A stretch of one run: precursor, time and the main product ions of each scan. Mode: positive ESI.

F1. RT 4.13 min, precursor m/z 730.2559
strong (>30%): 550.1899 568.2027 569.2067 730.2570
medium (5-30%): 532.1810 551.1976 554.2328 567.1956 570.2140 586.2155 610.2100 714.2861 715.2949 728.2663

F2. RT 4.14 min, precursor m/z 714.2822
strong (>30%): 714.2808
medium (5-30%): 534.2080 552.2286
weak (<5%): 334.1735 356.1892 411.2556 476.1500 520.2728 536.2682 554.2440 698.3273

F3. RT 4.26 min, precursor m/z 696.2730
strong (>30%): 696.2722
medium (5-30%): 518.2542 534.2229 535.2235
weak (<5%): 148.0047 516.2178 519.2606 520.2536 536.2228 537.2196 576.2323 622.0294 680.3038

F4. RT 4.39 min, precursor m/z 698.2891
strong (>30%): 698.2874
medium (5-30%): 554.2444
weak (<5%): 148.0052 332.1018 502.2599 503.2807 518.2245 519.2301 532.2045 536.2391 537.2408 551.2249 555.2555 682.3178

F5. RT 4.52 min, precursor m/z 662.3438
strong (>30%): 462.2679 463.2708
medium (5-30%): 126.0226 208.0643 337.2536 338.2567 464.2691 480.2783 481.2801

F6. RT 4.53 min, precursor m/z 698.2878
strong (>30%): 698.2880
medium (5-30%): 536.2377
weak (<5%): 148.0060 518.2242 519.2313 537.2396 538.2343 552.2010 578.2472 579.2449 622.0339 649.3257

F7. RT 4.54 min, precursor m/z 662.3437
strong (>30%): 462.2679 463.2704
medium (5-30%): 126.0224 208.0638 337.2535 464.2684 480.2799 481.2804
weak (<5%): 319.2406 338.2624 622.0319

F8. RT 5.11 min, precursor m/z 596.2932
strong (>30%): 596.2936
medium (5-30%): 578.2810 594.2632
weak (<5%): 243.1777 299.1395 431.3085 481.2973 545.2618 560.2772 563.2743 578.2462 579.2832

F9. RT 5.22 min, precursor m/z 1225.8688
strong (>30%): 355.2640 373.2742
medium (5-30%): 356.2669 374.2776 391.2846 799.5710 817.5817 818.5860

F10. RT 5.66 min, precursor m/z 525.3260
strong (>30%): 165.0916 245.0483
medium (5-30%): 149.0975 166.0952 246.0512

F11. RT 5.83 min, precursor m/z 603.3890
strong (>30%): 151.0753 165.0911 427.3564
medium (5-30%): 166.0967 175.0759 191.1078 205.1216 217.1225 428.3651 601.3732
weak (<5%): 177.0915 217.0881 245.1544

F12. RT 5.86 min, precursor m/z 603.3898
strong (>30%): 165.0920
medium (5-30%): 151.0768 166.0954 191.1074 219.1363 427.3568 428.3626
weak (<5%): 137.1312 152.0799 175.0735

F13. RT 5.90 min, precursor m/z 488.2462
strong (>30%): 411.1984 429.2088 447.2187
medium (5-30%): 395.1725 407.1742 409.1870 410.2021 412.2053 427.2090 430.2120 431.2118 448.2208 449.2571 465.2290

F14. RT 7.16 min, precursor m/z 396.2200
strong (>30%): 335.1700 337.1836 355.1929
medium (5-30%): 115.9590 185.0094 321.2090 333.1517 336.1711 338.1856 339.2194 353.1776 354.1973 356.1962 357.1970

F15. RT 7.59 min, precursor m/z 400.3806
strong (>30%): 311.2948
medium (5-30%): 115.9652 133.9720 254.9236 312.2961 400.3793
weak (<5%): 305.9857

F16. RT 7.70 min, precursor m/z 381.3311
strong (>30%): 381.3299
medium (5-30%): 111.0384 127.0317 129.0496 145.0440 347.2868 363.3206 364.3207 365.3004
weak (<5%): 113.0155 366.3079

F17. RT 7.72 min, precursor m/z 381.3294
strong (>30%): 129.0490 381.3303
medium (5-30%): 111.0381 131.0292 145.0446 347.2857 363.3209 365.3046
weak (<5%): 95.0081 112.0388 113.0153 127.0336 130.0506 364.3244

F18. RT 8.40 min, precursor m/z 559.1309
strong (>30%): 559.1306
medium (5-30%): 301.0602 357.0649
weak (<5%): 223.0647 224.0660 225.0505 226.0429 227.0388 283.0490 285.0206 286.0092 287.0069 300.0646 373.1011

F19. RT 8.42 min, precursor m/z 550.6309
strong (>30%): 223.0640 225.0435 285.0101 299.0634 355.0712 550.6292
medium (5-30%): 73.0469 207.0340 224.0618 266.9981 268.9791 281.0511 356.0732 371.1013

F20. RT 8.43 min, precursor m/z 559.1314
strong (>30%): 559.1305
medium (5-30%): 223.0656 225.0610 301.0601 357.0678
weak (<5%): 224.0634 226.0612 269.0020 281.0533 283.0470 287.0034 299.0632 355.0688 356.0724

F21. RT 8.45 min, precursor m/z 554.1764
strong (>30%): 223.0645 225.0439 285.0113 299.0614 355.0691 551.6315
medium (5-30%): 207.0358 267.0025 281.0515 286.0118 356.0719 357.0677 550.6324 552.6391

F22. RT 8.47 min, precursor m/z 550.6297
strong (>30%): 550.6282
medium (5-30%): 223.0660 285.0085 299.0655 355.0683
weak (<5%): 199.1335 225.0448 281.0542 298.3444 311.2963

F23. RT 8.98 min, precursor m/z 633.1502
strong (>30%): 633.1493
medium (5-30%): 223.0634 355.0706 356.0702 357.0686
weak (<5%): 224.0629 225.0614 285.0082 287.0100 299.0599 301.0606 358.0666 361.0298 373.1005

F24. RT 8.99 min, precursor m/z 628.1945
strong (>30%): 223.0639 285.0100 299.0617 355.0700
medium (5-30%): 224.0649 225.0443 267.0006 281.0504 300.0626 341.0175 356.0705 357.0686 359.0275 371.0995

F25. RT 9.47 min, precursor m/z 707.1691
strong (>30%): 707.1691
medium (5-30%): 357.0660
weak (<5%): 223.0636 224.0638 281.0514 287.0104 299.0633 300.0618 355.0715 356.0716 358.0694 359.0277 361.0250 431.0874

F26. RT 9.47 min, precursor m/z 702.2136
strong (>30%): 223.0639 299.0616 355.0700 356.0704 359.0290
medium (5-30%): 225.0445 266.9980 281.0519 285.0089 341.0188 357.0692 371.1003 372.1022 429.0865

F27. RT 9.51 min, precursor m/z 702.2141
strong (>30%): 223.0644 285.0102 299.0624 355.0700 356.0673 357.0695 359.0260
medium (5-30%): 225.0444 281.0533 300.0645 341.0180 371.1033 429.0912 430.0918

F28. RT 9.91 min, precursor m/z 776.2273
strong (>30%): 223.0642 299.0630 355.0699 356.0702 371.1031
medium (5-30%): 281.0535 285.0119 341.0208 357.0678 359.0303 360.0331 372.1027 429.0865 430.0882

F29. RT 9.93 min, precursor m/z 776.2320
strong (>30%): 299.0613 355.0703 356.0703 359.0294 371.1010
medium (5-30%): 223.0647 281.0514 285.0107 297.0815 341.0187 357.0687 360.0276 372.1003 429.0875

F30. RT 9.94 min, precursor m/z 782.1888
strong (>30%): 782.1872
medium (5-30%): 223.0635 355.0712 356.0692 357.0667 358.0681
weak (<5%): 224.0631 299.0630 300.0608 301.0619 361.0248 372.0995 373.0996 431.0899

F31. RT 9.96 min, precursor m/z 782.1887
strong (>30%): 782.1885
medium (5-30%): 287.0068 299.0633 300.0638 301.0578 355.0745 356.0705 357.0670 358.0654 359.0275 361.0234
weak (<5%): 362.0294 371.1068 373.0959

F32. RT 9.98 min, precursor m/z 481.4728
strong (>30%): 226.2171 282.2778
medium (5-30%): 198.1863 225.2329 227.2176 243.2458 254.2458 281.2970 283.2840 299.3034 310.3099
weak (<5%): 80.9490 184.8906 284.2891

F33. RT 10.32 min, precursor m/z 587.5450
strong (>30%): 558.0222 587.5490
medium (5-30%): 584.6186 586.0419

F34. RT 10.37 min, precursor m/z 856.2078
strong (>30%): 356.0714 357.0683 856.2036
medium (5-30%): 223.0648 285.0074 299.0597 300.0623 355.0702 358.0670 359.0226 361.0259 371.0977 373.0995 429.0882

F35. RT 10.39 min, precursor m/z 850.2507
strong (>30%): 355.0700 356.0709 371.1016
medium (5-30%): 223.0640 281.0515 285.0110 299.0626 300.0627 341.0174 357.0684 359.0285 372.1015 429.0886 445.1199

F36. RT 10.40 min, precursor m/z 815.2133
strong (>30%): 221.0842 239.0951 299.0615 355.0698 356.0692
medium (5-30%): 149.0443 167.0559 225.0451 281.0504 285.0103 300.0659 341.0142 357.0690 359.0315

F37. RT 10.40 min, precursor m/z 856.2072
strong (>30%): 355.0694 356.0701 357.0687 856.2055
medium (5-30%): 223.0654 299.0662 300.0650 301.0591 358.0689 359.0267 361.0232 372.1020 373.0985 431.0871

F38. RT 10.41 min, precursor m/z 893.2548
strong (>30%): 299.0626 355.0703 356.0701 357.0690
medium (5-30%): 149.0474 167.0563 223.0631 239.0924 281.0522 341.0188 359.0295 371.1019 429.0861 430.0848

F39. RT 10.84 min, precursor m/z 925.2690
strong (>30%): 355.0700 356.0693 371.1020 429.0908
medium (5-30%): 223.0647 297.0820 299.0628 341.0150 357.0675 359.0287 372.1014 430.0858 445.1207 922.0272

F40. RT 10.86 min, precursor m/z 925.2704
strong (>30%): 355.0695 356.0710 371.1015
medium (5-30%): 223.0648 285.0107 299.0619 341.0191 357.0683 359.0285 372.1039 373.0966 429.0894 430.0896 445.1210

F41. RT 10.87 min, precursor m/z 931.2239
strong (>30%): 355.0717 356.0682 357.0674 358.0705 431.0860 929.2292 931.2188
medium (5-30%): 223.0660 299.0666 301.0584 359.0283 359.0623 371.1021 373.0992

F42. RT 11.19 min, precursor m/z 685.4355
strong (>30%): 685.4359
weak (<5%): 683.4355

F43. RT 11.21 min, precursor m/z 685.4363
strong (>30%): 685.4352
weak (<5%): 683.4270

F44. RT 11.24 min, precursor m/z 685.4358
strong (>30%): 685.4358

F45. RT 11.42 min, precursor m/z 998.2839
strong (>30%): 299.0609 355.0706 356.0710 359.0294 371.1016 429.0885 430.0899
medium (5-30%): 223.0633 281.0475 285.0129 357.0634 360.0329 372.1028 445.1187

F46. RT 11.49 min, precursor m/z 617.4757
strong (>30%): 540.0085 559.5156 560.5198
medium (5-30%): 393.9705 415.9740 455.9902 475.9909 477.9936 558.0170 615.5779
weak (<5%): 299.0640

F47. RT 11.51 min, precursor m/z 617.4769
strong (>30%): 540.0087 559.5143 560.5219
medium (5-30%): 331.9530 373.9640 393.3005 393.9728 455.9933 475.9895 477.9841 558.0181 560.1300 561.5144 615.5984

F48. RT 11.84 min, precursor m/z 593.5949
strong (>30%): 310.3086 311.3162
medium (5-30%): 309.3286 312.3202 327.3345 328.3322 590.4050 591.4964 593.5945

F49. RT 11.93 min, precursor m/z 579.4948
strong (>30%): 579.4922
medium (5-30%): 158.9644 175.0335 577.3849
weak (<5%): 226.9573 577.4287

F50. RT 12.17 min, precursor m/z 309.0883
strong (>30%): 218.8683 227.0364 228.0193 229.0131 268.0611 270.0589
medium (5-30%): 186.9946 200.8588 210.0085 219.8687 230.0179 231.0140 254.8690 272.8759

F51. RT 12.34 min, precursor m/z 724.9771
strong (>30%): 701.9620 703.9590
medium (5-30%): 582.0204 602.0219 637.9468 681.9513 683.9515 685.9517 702.9609 711.9590 713.9501
weak (<5%): 214.9196 665.9419 684.9672

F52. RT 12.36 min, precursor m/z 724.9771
strong (>30%): 701.9608 703.9605
medium (5-30%): 214.9198 232.9290 248.9031 582.0170 602.0242 681.9585 683.9485 685.9535 702.9584 711.9512 713.9500 724.9743

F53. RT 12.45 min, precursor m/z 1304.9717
strong (>30%): 701.9603 703.9617
medium (5-30%): 683.9530 685.9505 702.9659 704.9653 711.9573 713.9635 1304.9683

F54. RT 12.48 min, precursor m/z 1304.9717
strong (>30%): 701.9614 703.9579
medium (5-30%): 683.9484 685.9529 702.9660 704.9586 711.9564 713.9564 1304.9696
weak (<5%): 712.9544

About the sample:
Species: Acinonyx jubatus
Acquired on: maXis
Treatment: diet transition phase 3
Material: feces
Extract: 50% methanol
Method: C18 UHPLC, maXis Q-TOF, positive mode
Study: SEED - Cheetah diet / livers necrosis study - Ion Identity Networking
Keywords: cheetah, liver, diet, food, fecal
